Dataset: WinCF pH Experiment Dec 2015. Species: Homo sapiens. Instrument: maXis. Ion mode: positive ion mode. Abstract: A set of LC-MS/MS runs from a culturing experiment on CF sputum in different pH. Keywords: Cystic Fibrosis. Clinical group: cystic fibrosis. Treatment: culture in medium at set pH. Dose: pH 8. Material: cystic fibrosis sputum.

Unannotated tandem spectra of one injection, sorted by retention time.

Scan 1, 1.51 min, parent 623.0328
| ProductMz | int |
| :--- | :--- |
| 120.097 | 184 |
| 126.051 | 189 |
| 138.052 | 193 |
| 150.931 | 202 |
| 187.102 | 227 |
| 227.084 | 300 |
| 228.085 | 206 |
| 249.055 | 180 |
| 263.086 | 231 |
| 474.954 | 193 |
| 477.977 | 197 |
| 478.994 | 189 |
| 479.998 | 227 |
| 502.873 | 227 |
| 557.997 | 227 |
| 602.056 | 249 |
| 620.957 | 189 |
| 623.029 | 999 |

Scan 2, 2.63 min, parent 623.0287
| ProductMz | int |
| :--- | :--- |
| 148.032 | 219 |
| 152.059 | 240 |
| 198.012 | 181 |
| 227.921 | 202 |
| 331.039 | 274 |
| 357.168 | 207 |
| 393.983 | 333 |
| 400.956 | 185 |
| 421.302 | 173 |
| 436.888 | 223 |
| 478.971 | 228 |
| 494.006 | 232 |
| 496.023 | 190 |
| 506.898 | 198 |
| 511.227 | 232 |
| 559.009 | 177 |
| 584.139 | 211 |
| 623.036 | 999 |

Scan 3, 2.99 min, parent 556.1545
| ProductMz | int |
| :--- | :--- |
| 112.052 | 253 |
| 127.050 | 180 |
| 135.951 | 164 |
| 136.061 | 999 |
| 137.064 | 217 |
| 166.087 | 176 |
| 189.101 | 171 |
| 229.120 | 149 |
| 241.141 | 152 |
| 242.148 | 301 |
| 248.159 | 149 |
| 277.150 | 173 |
| 281.083 | 195 |
| 370.179 | 156 |
| 399.206 | 154 |
| 419.122 | 142 |
| 426.209 | 140 |
| 495.208 | 190 |

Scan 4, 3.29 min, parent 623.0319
| ProductMz | int |
| :--- | :--- |
| 127.084 | 693 |
| 136.060 | 806 |
| 141.103 | 761 |
| 155.082 | 693 |
| 171.075 | 648 |
| 183.075 | 659 |
| 192.070 | 659 |
| 204.074 | 738 |
| 286.094 | 738 |
| 324.965 | 818 |
| 344.121 | 636 |
| 388.695 | 624 |
| 393.961 | 659 |
| 457.228 | 648 |
| 471.115 | 749 |
| 477.966 | 670 |
| 477.997 | 886 |
| 623.031 | 999 |

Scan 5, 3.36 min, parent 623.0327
| ProductMz | int |
| :--- | :--- |
| 112.045 | 200 |
| 123.038 | 231 |
| 171.068 | 294 |
| 174.044 | 298 |
| 242.108 | 192 |
| 266.116 | 204 |
| 278.098 | 235 |
| 284.271 | 180 |
| 345.014 | 200 |
| 346.123 | 196 |
| 357.221 | 200 |
| 366.973 | 200 |
| 444.328 | 208 |
| 447.333 | 200 |
| 504.220 | 266 |
| 509.017 | 192 |
| 561.982 | 255 |
| 623.039 | 999 |

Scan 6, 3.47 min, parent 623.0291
| ProductMz | int |
| :--- | :--- |
| 128.090 | 628 |
| 155.077 | 775 |
| 187.102 | 595 |
| 222.126 | 606 |
| 274.931 | 662 |
| 442.933 | 606 |
| 444.960 | 685 |
| 471.568 | 786 |
| 477.992 | 943 |
| 492.936 | 527 |
| 498.957 | 617 |
| 506.951 | 651 |
| 508.855 | 606 |
| 539.997 | 999 |
| 560.009 | 595 |
| 561.440 | 516 |
| 581.849 | 662 |
| 588.287 | 527 |

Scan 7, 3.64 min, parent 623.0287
| ProductMz | int |
| :--- | :--- |
| 126.060 | 470 |
| 129.107 | 529 |
| 133.097 | 433 |
| 158.089 | 441 |
| 173.088 | 749 |
| 187.100 | 463 |
| 189.082 | 456 |
| 226.099 | 500 |
| 226.120 | 470 |
| 287.134 | 419 |
| 323.172 | 419 |
| 337.168 | 507 |
| 351.149 | 470 |
| 472.692 | 470 |
| 524.312 | 441 |
| 534.260 | 448 |
| 540.003 | 559 |
| 623.030 | 999 |

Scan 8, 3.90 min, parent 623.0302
| ProductMz | int |
| :--- | :--- |
| 112.077 | 379 |
| 120.077 | 392 |
| 127.057 | 449 |
| 130.068 | 392 |
| 152.054 | 424 |
| 171.075 | 367 |
| 186.136 | 405 |
| 215.135 | 386 |
| 229.116 | 373 |
| 229.142 | 462 |
| 268.121 | 556 |
| 297.140 | 373 |
| 353.675 | 398 |
| 433.980 | 392 |
| 481.297 | 430 |
| 540.013 | 664 |
| 601.251 | 506 |
| 623.023 | 999 |

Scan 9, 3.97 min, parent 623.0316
| ProductMz | int |
| :--- | :--- |
| 120.081 | 562 |
| 130.098 | 609 |
| 140.115 | 666 |
| 171.109 | 523 |
| 175.121 | 571 |
| 194.059 | 666 |
| 206.147 | 656 |
| 244.098 | 552 |
| 244.132 | 533 |
| 344.180 | 533 |
| 354.932 | 714 |
| 356.301 | 619 |
| 386.210 | 599 |
| 454.467 | 542 |
| 477.999 | 628 |
| 519.435 | 638 |
| 572.298 | 542 |
| 623.031 | 999 |

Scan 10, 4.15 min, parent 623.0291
| ProductMz | int |
| :--- | :--- |
| 120.077 | 315 |
| 144.065 | 235 |
| 190.874 | 289 |
| 194.015 | 235 |
| 195.005 | 315 |
| 215.143 | 253 |
| 219.130 | 302 |
| 245.944 | 235 |
| 265.854 | 297 |
| 300.119 | 240 |
| 306.100 | 235 |
| 344.107 | 328 |
| 428.967 | 244 |
| 457.103 | 311 |
| 458.213 | 262 |
| 466.935 | 320 |
| 558.022 | 315 |
| 623.034 | 999 |

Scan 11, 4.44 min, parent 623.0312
| ProductMz | int |
| :--- | :--- |
| 129.107 | 485 |
| 140.073 | 443 |
| 178.022 | 414 |
| 217.133 | 507 |
| 262.055 | 457 |
| 283.102 | 521 |
| 285.156 | 428 |
| 351.946 | 528 |
| 374.132 | 407 |
| 414.960 | 656 |
| 419.659 | 478 |
| 447.981 | 393 |
| 505.019 | 428 |
| 539.998 | 671 |
| 602.026 | 450 |
| 620.952 | 407 |
| 621.289 | 428 |
| 623.032 | 999 |

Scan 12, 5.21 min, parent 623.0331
| ProductMz | int |
| :--- | :--- |
| 124.075 | 316 |
| 147.121 | 259 |
| 254.107 | 259 |
| 261.165 | 290 |
| 263.138 | 280 |
| 267.175 | 300 |
| 288.129 | 337 |
| 308.166 | 259 |
| 342.229 | 259 |
| 387.207 | 300 |
| 392.195 | 280 |
| 399.207 | 378 |
| 437.190 | 269 |
| 475.497 | 362 |
| 490.923 | 269 |
| 565.273 | 290 |
| 600.926 | 331 |
| 623.028 | 999 |

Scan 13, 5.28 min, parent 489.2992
| ProductMz | int |
| :--- | :--- |
| 105.056 | 181 |
| 111.115 | 129 |
| 118.086 | 168 |
| 124.086 | 140 |
| 168.987 | 131 |
| 207.142 | 133 |
| 229.153 | 127 |
| 238.150 | 144 |
| 295.242 | 146 |
| 299.059 | 122 |
| 313.199 | 131 |
| 335.157 | 122 |
| 337.246 | 120 |
| 411.369 | 125 |
| 412.284 | 168 |
| 413.261 | 319 |
| 471.283 | 232 |
| 489.298 | 999 |

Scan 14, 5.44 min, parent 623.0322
| ProductMz | int |
| :--- | :--- |
| 103.126 | 546 |
| 114.094 | 574 |
| 280.850 | 490 |
| 324.965 | 490 |
| 330.002 | 684 |
| 422.736 | 574 |
| 433.989 | 518 |
| 435.162 | 527 |
| 438.191 | 823 |
| 449.338 | 500 |
| 477.998 | 722 |
| 488.130 | 546 |
| 537.349 | 583 |
| 538.123 | 472 |
| 583.823 | 536 |
| 607.278 | 481 |
| 620.954 | 500 |
| 623.031 | 999 |

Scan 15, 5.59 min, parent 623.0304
| ProductMz | int |
| :--- | :--- |
| 164.918 | 728 |
| 214.205 | 630 |
| 219.106 | 565 |
| 227.996 | 641 |
| 295.184 | 652 |
| 302.967 | 717 |
| 325.133 | 597 |
| 328.764 | 608 |
| 354.184 | 586 |
| 371.960 | 565 |
| 474.942 | 565 |
| 477.975 | 565 |
| 487.172 | 597 |
| 516.151 | 543 |
| 524.891 | 662 |
| 540.004 | 999 |
| 601.028 | 543 |
| 602.915 | 565 |

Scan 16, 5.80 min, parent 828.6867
| ProductMz | int |
| :--- | :--- |
| 115.090 | 82 |
| 184.071 | 999 |
| 237.151 | 93 |
| 265.263 | 112 |
| 293.301 | 86 |
| 308.197 | 86 |
| 318.121 | 101 |
| 327.086 | 101 |
| 332.948 | 114 |
| 338.213 | 100 |
| 385.227 | 128 |
| 437.167 | 112 |
| 437.198 | 176 |
| 467.365 | 96 |
| 583.136 | 90 |
| 589.248 | 101 |
| 615.398 | 87 |
| 630.619 | 95 |

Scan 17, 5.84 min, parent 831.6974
| ProductMz | int |
| :--- | :--- |
| 135.121 | 149 |
| 162.043 | 129 |
| 167.031 | 122 |
| 184.071 | 999 |
| 186.075 | 153 |
| 204.089 | 126 |
| 217.064 | 108 |
| 239.062 | 124 |
| 240.084 | 124 |
| 244.139 | 176 |
| 245.072 | 165 |
| 264.268 | 117 |
| 265.248 | 110 |
| 329.208 | 122 |
| 373.061 | 122 |
| 437.213 | 133 |
| 531.691 | 131 |
| 811.482 | 117 |

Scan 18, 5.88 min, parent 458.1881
| ProductMz | int |
| :--- | :--- |
| 123.078 | 62 |
| 133.065 | 61 |
| 135.084 | 67 |
| 154.931 | 65 |
| 164.918 | 73 |
| 168.060 | 64 |
| 205.036 | 65 |
| 267.048 | 65 |
| 304.219 | 68 |
| 308.858 | 64 |
| 317.122 | 64 |
| 319.193 | 579 |
| 319.253 | 69 |
| 320.197 | 210 |
| 337.203 | 999 |
| 338.206 | 102 |
| 355.214 | 158 |
| 373.119 | 66 |

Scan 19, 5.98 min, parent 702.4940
| ProductMz | int |
| :--- | :--- |
| 107.079 | 100 |
| 160.113 | 91 |
| 184.071 | 652 |
| 264.267 | 79 |
| 287.272 | 80 |
| 288.286 | 999 |
| 289.287 | 135 |
| 290.294 | 111 |
| 291.221 | 73 |
| 305.119 | 79 |
| 329.207 | 69 |
| 385.152 | 69 |
| 409.270 | 73 |
| 495.177 | 73 |
| 512.931 | 88 |
| 563.189 | 81 |
| 593.206 | 71 |
| 664.987 | 83 |

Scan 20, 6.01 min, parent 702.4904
| ProductMz | int |
| :--- | :--- |
| 104.111 | 148 |
| 120.987 | 110 |
| 177.071 | 105 |
| 184.072 | 330 |
| 199.146 | 112 |
| 268.257 | 135 |
| 269.290 | 106 |
| 281.133 | 115 |
| 286.276 | 123 |
| 288.288 | 999 |
| 289.293 | 256 |
| 290.292 | 123 |
| 291.140 | 123 |
| 365.139 | 112 |
| 412.720 | 112 |
| 450.180 | 110 |
| 557.270 | 119 |
| 601.013 | 126 |

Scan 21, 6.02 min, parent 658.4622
| ProductMz | int |
| :--- | :--- |
| 116.068 | 86 |
| 214.921 | 135 |
| 244.259 | 999 |
| 245.264 | 236 |
| 253.163 | 86 |
| 255.052 | 86 |
| 316.300 | 106 |
| 317.252 | 115 |
| 329.077 | 100 |
| 332.327 | 121 |
| 343.200 | 101 |
| 359.057 | 93 |
| 376.759 | 98 |
| 395.204 | 124 |
| 399.194 | 104 |
| 437.186 | 167 |
| 437.249 | 98 |
| 565.149 | 92 |

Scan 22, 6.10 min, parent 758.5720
| ProductMz | int |
| :--- | :--- |
| 136.074 | 73 |
| 184.071 | 999 |
| 185.080 | 65 |
| 198.104 | 69 |
| 204.081 | 73 |
| 300.174 | 72 |
| 304.301 | 88 |
| 316.167 | 91 |
| 339.287 | 92 |
| 343.327 | 70 |
| 437.191 | 418 |
| 438.190 | 99 |
| 439.181 | 69 |
| 468.208 | 110 |
| 473.190 | 76 |
| 490.681 | 70 |
| 504.230 | 68 |
| 515.235 | 77 |

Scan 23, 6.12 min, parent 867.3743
| ProductMz | int |
| :--- | :--- |
| 184.072 | 21 |
| 261.194 | 25 |
| 311.261 | 35 |
| 339.301 | 25 |
| 437.184 | 49 |
| 437.267 | 25 |
| 439.215 | 34 |
| 451.849 | 26 |
| 452.290 | 39 |
| 453.167 | 999 |
| 453.235 | 31 |
| 454.171 | 189 |
| 455.168 | 122 |
| 456.160 | 27 |
| 571.045 | 23 |
| 605.560 | 24 |

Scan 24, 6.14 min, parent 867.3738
| ProductMz | int |
| :--- | :--- |
| 153.049 | 31 |
| 204.083 | 33 |
| 216.101 | 35 |
| 276.109 | 55 |
| 286.260 | 37 |
| 437.185 | 47 |
| 452.279 | 37 |
| 453.166 | 999 |
| 454.171 | 325 |
| 454.248 | 49 |
| 455.169 | 183 |
| 456.163 | 90 |
| 456.951 | 34 |
| 457.393 | 34 |
| 606.564 | 32 |
| 622.347 | 32 |
| 693.321 | 44 |
| 863.033 | 34 |

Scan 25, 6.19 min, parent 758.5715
| ProductMz | int |
| :--- | :--- |
| 101.071 | 83 |
| 160.110 | 84 |
| 184.071 | 999 |
| 185.079 | 109 |
| 229.056 | 63 |
| 247.252 | 72 |
| 340.037 | 84 |
| 341.262 | 77 |
| 341.357 | 81 |
| 437.189 | 132 |
| 438.190 | 73 |
| 438.219 | 69 |
| 461.227 | 68 |
| 474.293 | 66 |
| 490.301 | 65 |
| 526.167 | 81 |
| 526.673 | 71 |
| 552.807 | 67 |

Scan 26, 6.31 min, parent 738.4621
| ProductMz | int |
| :--- | :--- |
| 205.090 | 80 |
| 228.819 | 90 |
| 323.332 | 88 |
| 324.247 | 146 |
| 325.381 | 106 |
| 327.333 | 85 |
| 422.205 | 80 |
| 437.104 | 80 |
| 437.196 | 999 |
| 438.195 | 233 |
| 439.190 | 190 |
| 587.079 | 99 |
| 594.506 | 84 |
| 594.588 | 96 |
| 606.240 | 100 |
| 626.215 | 88 |
| 648.918 | 93 |
| 735.577 | 82 |

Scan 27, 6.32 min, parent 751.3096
| ProductMz | int |
| :--- | :--- |
| 120.084 | 60 |
| 184.072 | 134 |
| 186.120 | 58 |
| 312.252 | 83 |
| 337.103 | 445 |
| 338.110 | 80 |
| 364.404 | 66 |
| 435.236 | 58 |
| 437.191 | 999 |
| 438.195 | 257 |
| 439.204 | 65 |
| 511.133 | 55 |
| 520.356 | 60 |
| 521.318 | 62 |
| 631.790 | 70 |
| 633.040 | 53 |
| 633.250 | 60 |
| 684.243 | 58 |

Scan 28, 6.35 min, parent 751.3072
| ProductMz | int |
| :--- | :--- |
| 114.062 | 72 |
| 155.072 | 78 |
| 184.069 | 291 |
| 186.080 | 77 |
| 225.222 | 80 |
| 337.103 | 879 |
| 338.109 | 298 |
| 338.298 | 86 |
| 361.272 | 73 |
| 423.116 | 82 |
| 437.191 | 999 |
| 438.195 | 438 |
| 439.198 | 81 |
| 453.079 | 72 |
| 517.313 | 73 |
| 540.759 | 83 |
| 577.394 | 86 |
| 671.412 | 94 |

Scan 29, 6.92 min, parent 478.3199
| ProductMz | int |
| :--- | :--- |
| 104.110 | 62 |
| 129.068 | 71 |
| 238.954 | 64 |
| 240.093 | 119 |
| 243.149 | 67 |
| 256.110 | 64 |
| 259.036 | 61 |
| 275.106 | 64 |
| 303.202 | 64 |
| 340.224 | 65 |
| 340.286 | 61 |
| 341.297 | 140 |
| 355.214 | 83 |
| 439.135 | 65 |
| 444.311 | 61 |
| 476.468 | 74 |
| 476.516 | 61 |
| 478.323 | 999 |

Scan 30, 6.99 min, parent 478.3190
| ProductMz | int |
| :--- | :--- |
| 217.118 | 117 |
| 223.025 | 95 |
| 233.106 | 101 |
| 239.237 | 100 |
| 240.035 | 89 |
| 242.292 | 109 |
| 289.132 | 89 |
| 295.183 | 98 |
| 316.205 | 98 |
| 321.223 | 119 |
| 331.226 | 104 |
| 339.252 | 106 |
| 341.308 | 400 |
| 352.338 | 90 |
| 365.131 | 147 |
| 416.346 | 130 |
| 433.181 | 103 |
| 478.319 | 999 |
